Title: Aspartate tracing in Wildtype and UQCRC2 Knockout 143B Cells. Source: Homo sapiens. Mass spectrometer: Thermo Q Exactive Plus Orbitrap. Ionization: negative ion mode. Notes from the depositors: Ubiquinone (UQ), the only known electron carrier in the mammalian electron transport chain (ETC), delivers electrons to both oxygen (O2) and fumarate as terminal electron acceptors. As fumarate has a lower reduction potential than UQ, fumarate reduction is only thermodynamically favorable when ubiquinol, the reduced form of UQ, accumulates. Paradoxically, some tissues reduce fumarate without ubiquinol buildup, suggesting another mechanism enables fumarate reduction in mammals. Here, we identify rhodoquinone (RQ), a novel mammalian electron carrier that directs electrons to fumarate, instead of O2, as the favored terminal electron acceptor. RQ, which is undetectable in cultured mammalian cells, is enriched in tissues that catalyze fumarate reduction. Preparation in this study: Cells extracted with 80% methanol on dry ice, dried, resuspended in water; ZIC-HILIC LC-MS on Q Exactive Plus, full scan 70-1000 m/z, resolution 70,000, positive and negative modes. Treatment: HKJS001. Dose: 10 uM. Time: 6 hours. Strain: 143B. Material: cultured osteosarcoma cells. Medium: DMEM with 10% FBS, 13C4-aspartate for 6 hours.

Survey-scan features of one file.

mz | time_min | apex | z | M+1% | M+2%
108.020 | 9.20 | 4.0e4 | - | - | -
443.046 | 9.20 | 3.5e4 | - | - | -
165.054 | 9.20 | 3.1e4 | - | - | -
289.995 | 9.20 | 2.9e4 | - | - | -
152.070 | 9.20 | 2.5e4 | - | - | -
606.034 | 9.20 | 1.0e5 | - | - | -
684.051 | 9.20 | 8.2e4 | - | - | -
393.094 | 9.20 | 4.7e4 | - | - | -
632.099 | 9.20 | 2.8e4 | - | - | -
322.044 | 9.22 | 7.5e4 | - | - | -
158.081 | 9.22 | 4.5e4 | - | - | -
604.130 | 9.22 | 3.8e4 | - | - | -
149.059 | 9.22 | 2.6e4 | - | - | -
273.038 | 9.23 | 9.4e4 | 1 | 6 | -
616.149 | 9.23 | 4.6e4 | - | - | -
145.086 | 9.25 | 1.5e5 | - | - | -
120.979 | 9.25 | 4.8e4 | - | - | -
153.054 | 9.25 | 3.1e4 | - | - | -
617.058 | 9.25 | 3.1e4 | 2 | 65 | -
652.151 | 9.25 | 2.7e4 | - | - | -
421.064 | 9.25 | 1.1e5 | - | - | -
323.028 | 9.25 | 9.9e4 | - | - | -
494.047 | 9.25 | 3.4e4 | - | - | -
563.068 | 9.25 | 2.4e4 | - | - | -
101.023 | 9.27 | 2.2e5 | - | - | -
98.023 | 9.27 | 2.1e5 | - | - | -
107.035 | 9.27 | 1.3e5 | - | - | -
232.010 | 9.27 | 7.7e4 | - | - | -
157.129 | 9.27 | 7.6e4 | - | - | -
231.997 | 9.27 | 5.5e4 | - | - | -
839.091 | 9.27 | 5.2e4 | - | - | -
187.133 | 9.27 | 4.9e4 | - | - | -
200.173 | 9.27 | 4.8e4 | - | - | -
755.074 | 9.27 | 4.5e4 | - | - | -
118.040 | 9.27 | 4.5e4 | - | - | -
91.039 | 9.27 | 4.4e4 | - | - | -
192.102 | 9.27 | 4.2e4 | - | - | -
91.029 | 9.27 | 4.2e4 | - | - | -
144.073 | 9.27 | 3.4e4 | - | - | -
148.050 | 9.27 | 3.2e4 | - | - | -
789.140 | 9.27 | 2.7e4 | - | - | -
631.067 | 9.27 | 2.3e4 | - | - | -
380.026 | 9.28 | 7.2e4 | 1 | 8 | -
80.964 | 9.30 | 9.6e4 | - | - | -
149.046 | 9.30 | 5.9e4 | - | - | -
99.007 | 9.30 | 4.8e4 | - | - | -
215.128 | 9.30 | 4.4e4 | - | - | -
460.086 | 9.30 | 3.0e4 | - | - | -
164.107 | 9.30 | 2.9e4 | - | - | -
111.080 | 9.30 | 2.7e4 | - | - | -
197.081 | 9.30 | 2.4e4 | - | - | -
156.110 | 9.30 | 2.3e4 | - | - | -
563.092 | 9.30 | 2.3e4 | - | - | -
628.057 | 9.32 | 1.9e5 | 1 | 23 | -
248.957 | 9.32 | 8.2e4 | - | - | -
150.039 | 9.32 | 5.1e4 | - | - | -
481.166 | 9.32 | 4.4e4 | 1 | 20 | -
135.970 | 9.32 | 3.4e4 | - | - | -
402.008 | 9.32 | 3.0e4 | - | - | -
97.064 | 9.32 | 2.8e4 | - | - | -
346.893 | 9.32 | 3.2e4 | - | - | -
493.026 | 9.32 | 3.1e4 | - | - | -
380.944 | 9.34 | 1.6e5 | 1 | 9 | -
148.032 | 9.34 | 8.3e4 | - | - | -
125.899 | 9.34 | 7.6e4 | - | - | -
243.098 | 9.34 | 6.2e4 | - | - | -
136.890 | 9.34 | 5.8e4 | - | - | -
495.182 | 9.34 | 4.8e4 | - | - | -
644.030 | 9.34 | 3.4e4 | - | - | -
356.999 | 9.34 | 3.4e4 | - | - | -
136.862 | 9.34 | 3.2e4 | - | - | -
317.027 | 9.34 | 2.6e4 | - | - | -
440.911 | 9.34 | 2.4e4 | - | - | -
509.197 | 9.35 | 2.3e4 | - | - | -
73.028 | 9.37 | 1.7e5 | - | - | -
258.038 | 9.37 | 1.6e5 | 1 | 8 | -
274.104 | 9.37 | 1.2e5 | - | - | -
477.078 | 9.37 | 5.7e4 | 1 | 22 | 13
511.107 | 9.37 | 4.8e4 | - | - | -
177.091 | 9.37 | 3.5e4 | - | - | -
269.916 | 9.37 | 3.4e4 | - | - | -
416.966 | 9.37 | 3.2e4 | - | - | -
178.883 | 9.37 | 2.8e4 | - | - | -
175.024 | 9.37 | 2.4e4 | - | - | -
167.056 | 9.39 | 1.2e5 | - | - | -
80.964 | 9.39 | 1.2e5 | - | - | -
399.009 | 9.39 | 8.4e4 | 1 | 17 | -
211.169 | 9.39 | 3.2e4 | - | - | -
190.972 | 9.39 | 3.0e4 | - | - | -
109.028 | 9.39 | 2.8e4 | - | - | -
119.034 | 9.39 | 2.7e4 | - | - | -
165.054 | 9.39 | 2.6e4 | - | - | -
444.102 | 9.39 | 2.6e4 | - | - | -
122.043 | 9.39 | 2.5e4 | - | - | -
228.957 | 9.40 | 1.8e5 | - | - | -
380.078 | 9.40 | 4.7e4 | - | - | -
203.066 | 9.42 | 8.5e4 | - | - | -
157.115 | 9.42 | 6.8e4 | - | - | -
360.970 | 9.42 | 5.0e4 | - | - | -
328.980 | 9.42 | 3.9e4 | - | - | -
130.021 | 9.42 | 3.1e4 | - | - | -
186.025 | 9.42 | 3.0e4 | - | - | -
406.001 | 9.42 | 2.6e4 | - | - | -
324.945 | 9.42 | 2.1e5 | - | - | -
363.098 | 9.42 | 6.4e4 | 1 | 15 | -
402.922 | 9.42 | 4.5e4 | - | - | -
445.122 | 9.44 | 6.5e4 | 1 | 15 | -
276.128 | 9.44 | 5.4e4 | - | - | -
178.959 | 9.44 | 5.3e4 | - | - | -
251.003 | 9.44 | 5.0e4 | - | - | -
137.023 | 9.44 | 4.2e4 | - | - | -
156.065 | 9.44 | 4.0e4 | - | - | -
136.995 | 9.44 | 3.7e4 | - | - | -
202.071 | 9.44 | 3.7e4 | - | - | -
384.912 | 9.44 | 2.9e4 | - | - | -
338.025 | 9.44 | 2.6e4 | - | - | -
344.032 | 9.44 | 2.5e4 | - | - | -
122.984 | 9.44 | 2.4e4 | - | - | -
498.057 | 9.45 | 4.4e4 | - | - | -
132.055 | 9.47 | 1.9e5 | - | - | -
145.050 | 9.47 | 1.8e5 | - | - | -
92.024 | 9.47 | 8.7e4 | - | - | -
91.029 | 9.47 | 8.0e4 | - | - | -
163.061 | 9.47 | 7.6e4 | - | - | -
105.044 | 9.47 | 6.8e4 | - | - | -
120.055 | 9.47 | 5.9e4 | - | - | -
123.055 | 9.47 | 5.8e4 | - | - | -
257.114 | 9.47 | 5.7e4 | - | - | -
137.034 | 9.47 | 5.2e4 | - | - | -
90.932 | 9.47 | 5.0e4 | - | - | -
96.976 | 9.47 | 4.9e4 | - | - | -
99.019 | 9.47 | 4.2e4 | - | - | -
135.893 | 9.47 | 3.1e4 | - | - | -
198.113 | 9.47 | 2.5e4 | - | - | -
253.050 | 9.47 | 1.9e5 | 1 | 12 | 8
297.106 | 9.47 | 3.8e4 | - | - | -
134.893 | 9.49 | 1.8e5 | - | - | -
233.077 | 9.49 | 1.6e5 | 1 | 10 | -
125.899 | 9.49 | 7.2e4 | - | - | -
110.999 | 9.49 | 5.4e4 | - | - | -
238.870 | 9.49 | 4.2e4 | - | - | -
406.902 | 9.49 | 4.0e4 | 1 | 16 | -
112.050 | 9.49 | 3.9e4 | - | - | -
140.964 | 9.49 | 3.7e4 | - | - | -
170.081 | 9.49 | 3.4e4 | - | - | -
78.965 | 9.49 | 3.3e4 | - | - | -
237.871 | 9.49 | 2.9e4 | - | - | -
200.941 | 9.49 | 2.7e4 | - | - | -
350.040 | 9.49 | 2.5e4 | - | - | -
179.055 | 9.49 | 2.5e4 | - | - | -
137.939 | 9.49 | 2.3e4 | - | - | -
260.088 | 9.49 | 1.1e5 | 1 | 12 | -
172.957 | 9.51 | 2.2e5 | - | - | -
74.992 | 9.51 | 1.2e5 | - | - | -
208.934 | 9.51 | 7.0e4 | - | - | -
240.870 | 9.51 | 5.1e4 | - | - | -
154.997 | 9.51 | 4.8e4 | - | - | -
168.026 | 9.51 | 4.4e4 | - | - | -
167.042 | 9.51 | 3.9e4 | - | - | -
328.046 | 9.51 | 3.9e4 | - | - | -
132.983 | 9.51 | 3.2e4 | - | - | -
258.920 | 9.51 | 2.7e4 | - | - | -
171.040 | 9.51 | 2.6e4 | - | - | -
187.106 | 9.51 | 2.5e4 | - | - | -
288.949 | 9.51 | 2.5e4 | - | - | -
328.058 | 9.52 | 1.6e5 | 1 | 14 | 5
229.082 | 9.54 | 1.3e5 | 1 | 12 | -
154.946 | 9.54 | 1.2e5 | - | - | -
117.927 | 9.54 | 6.8e4 | - | - | -
239.016 | 9.54 | 6.0e4 | - | - | -
185.056 | 9.54 | 5.1e4 | - | - | -
232.924 | 9.54 | 4.8e4 | - | - | -
91.039 | 9.54 | 3.9e4 | - | - | -
77.968 | 9.54 | 3.6e4 | - | - | -
192.910 | 9.54 | 2.9e4 | - | - | -
234.872 | 9.54 | 2.9e4 | - | - | -
180.957 | 9.54 | 2.8e4 | - | - | -
195.905 | 9.56 | 7.4e4 | - | - | -
125.899 | 9.56 | 7.0e4 | - | - | -
99.924 | 9.56 | 4.0e4 | - | - | -
148.023 | 9.56 | 3.9e4 | - | - | -
168.049 | 9.56 | 3.7e4 | - | - | -
136.862 | 9.56 | 3.0e4 | - | - | -
150.055 | 9.56 | 2.7e4 | - | - | -
140.011 | 9.56 | 2.6e4 | - | - | -
350.027 | 9.56 | 2.5e4 | - | - | -
227.992 | 9.56 | 2.4e4 | - | - | -
111.007 | 9.59 | 2.0e5 | - | - | -
189.003 | 9.59 | 1.7e5 | - | - | -
219.061 | 9.59 | 6.6e4 | - | - | -
306.989 | 9.59 | 6.2e4 | - | - | -
272.883 | 9.59 | 6.0e4 | - | - | -
157.129 | 9.59 | 6.0e4 | - | - | -
270.968 | 9.59 | 5.9e4 | - | - | -
203.019 | 9.59 | 5.9e4 | - | - | -
536.095 | 9.59 | 5.4e4 | 1 | 34 | -
384.966 | 9.59 | 4.8e4 | - | - | -
138.979 | 9.59 | 4.2e4 | - | - | -
118.950 | 9.59 | 4.0e4 | - | - | -
176.941 | 9.59 | 3.9e4 | - | - | -
